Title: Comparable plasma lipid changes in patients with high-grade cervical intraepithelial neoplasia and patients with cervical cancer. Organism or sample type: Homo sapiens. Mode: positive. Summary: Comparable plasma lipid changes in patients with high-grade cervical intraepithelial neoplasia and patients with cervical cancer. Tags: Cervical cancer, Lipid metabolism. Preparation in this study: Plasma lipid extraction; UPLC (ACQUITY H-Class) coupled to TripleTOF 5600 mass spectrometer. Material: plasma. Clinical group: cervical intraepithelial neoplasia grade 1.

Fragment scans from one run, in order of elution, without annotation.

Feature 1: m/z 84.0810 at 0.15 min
```
84.0821 999
84.0847 749
84.0549 246
84.0886 206
84.0420 40
```

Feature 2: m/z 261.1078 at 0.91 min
```
261.1101 999
71.0586 31
104.0380 31
191.1234 31
200.8724 31
200.9144 31
200.9485 31
200.9685 31
201.9712 31
```

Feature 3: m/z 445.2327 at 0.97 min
```
445.2298 999
445.2388 700
59.0633 152
59.0687 98
429.0746 98
```

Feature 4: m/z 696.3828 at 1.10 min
```
696.3821 999
127.0648 64
133.0878 64
590.9173 64
614.6221 64
```

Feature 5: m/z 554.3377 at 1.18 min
```
554.3358 999
554.3457 554
514.3056 109
```

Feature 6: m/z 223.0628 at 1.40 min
```
223.0652 999
207.0271 839
207.0332 681
207.0414 278
207.0231 200
149.0231 121
64.9791 78
177.0521 78
191.0011 78
```

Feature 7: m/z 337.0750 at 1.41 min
```
59.0634 999
337.0713 666
337.0790 577
279.0880 162
```

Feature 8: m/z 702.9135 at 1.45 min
```
702.9083 999
702.9195 608
203.1383 54
```

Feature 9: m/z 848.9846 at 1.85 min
```
848.9738 999
848.9861 743
804.9146 59
```

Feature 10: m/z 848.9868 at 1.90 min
```
848.9757 999
848.9963 999
848.9881 685
147.0529 51
```

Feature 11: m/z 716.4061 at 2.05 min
```
716.4092 999
699.3842 47
207.1061 45
714.1684 45
```

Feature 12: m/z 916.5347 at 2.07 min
```
916.5395 999
916.5480 577
916.5267 474
235.0887 51
634.7878 51
792.8034 51
810.6416 51
810.9715 51
812.7509 51
833.4397 51
```

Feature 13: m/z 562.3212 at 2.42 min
```
562.3297 999
562.3230 896
562.3129 737
365.2038 211
365.1957 160
527.2816 160
504.3174 103
527.3140 103
147.0497 51
182.0845 51
```

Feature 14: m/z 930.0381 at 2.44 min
```
930.0311 999
930.0483 569
249.1416 69
```

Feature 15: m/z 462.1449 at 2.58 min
```
445.1086 999
445.1235 906
462.1492 812
462.1431 714
445.1295 430
429.0785 238
429.0931 238
445.0996 238
341.0253 145
429.0843 145
```

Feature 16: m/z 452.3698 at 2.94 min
```
452.3720 999
59.0613 54
127.0888 54
239.1458 54
253.1674 54
332.2039 54
365.2194 54
366.8304 54
373.2173 54
389.3586 54
```

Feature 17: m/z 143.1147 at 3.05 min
```
143.1184 999
143.1133 511
82.9989 142
101.1094 142
84.0824 114
101.0085 114
101.1065 114
59.0622 86
84.0785 86
102.0877 55
```

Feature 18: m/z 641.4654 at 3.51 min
```
641.4597 999
583.3989 651
583.4160 401
583.4228 401
583.4058 348
583.4330 299
59.0609 98
59.0718 98
565.4118 98
```

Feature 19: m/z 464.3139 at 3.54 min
```
464.3109 999
464.3200 777
447.1106 386
447.1255 277
223.0689 168
447.1016 168
431.0881 109
446.3013 109
447.3646 109
```

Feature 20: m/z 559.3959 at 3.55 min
```
559.3906 999
559.4006 999
59.0599 202
59.0642 131
59.0740 65
59.0805 65
102.0675 65
499.8112 65
507.3891 65
```

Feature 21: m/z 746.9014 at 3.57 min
```
746.8965 999
746.9043 869
746.9120 646
221.1316 59
744.5661 59
```

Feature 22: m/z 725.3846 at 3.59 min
```
725.3773 999
725.3887 999
147.0495 74
```

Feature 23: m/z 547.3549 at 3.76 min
```
547.3501 999
547.3600 722
487.2757 109
488.2805 109
104.1133 54
358.2490 54
403.1765 54
427.0087 54
440.8738 54
465.2371 54
```

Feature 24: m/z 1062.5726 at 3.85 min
```
1062.5603 999
1062.5787 965
1062.5696 833
231.1534 21
```

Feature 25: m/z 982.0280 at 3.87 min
```
982.0380 999
982.0291 850
982.0158 658
981.9981 423
982.0557 305
982.5250 305
982.5118 264
981.9848 230
982.0689 152
982.4985 152
```

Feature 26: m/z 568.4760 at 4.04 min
```
568.4774 999
551.4467 233
551.4367 141
551.4732 141
533.4473 91
566.7708 91
```

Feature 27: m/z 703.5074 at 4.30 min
```
703.5101 999
703.4989 655
694.9806 44
```

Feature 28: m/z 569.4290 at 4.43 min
```
569.4210 999
569.4344 892
569.4277 887
510.3763 102
511.4046 102
552.4324 102
```

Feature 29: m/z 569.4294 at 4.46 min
```
569.4347 999
569.4246 933
477.3683 118
476.3717 58
477.3528 58
511.4081 58
552.4493 58
```

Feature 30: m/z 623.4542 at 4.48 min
```
623.4562 999
623.4633 837
623.4457 729
59.0600 167
```
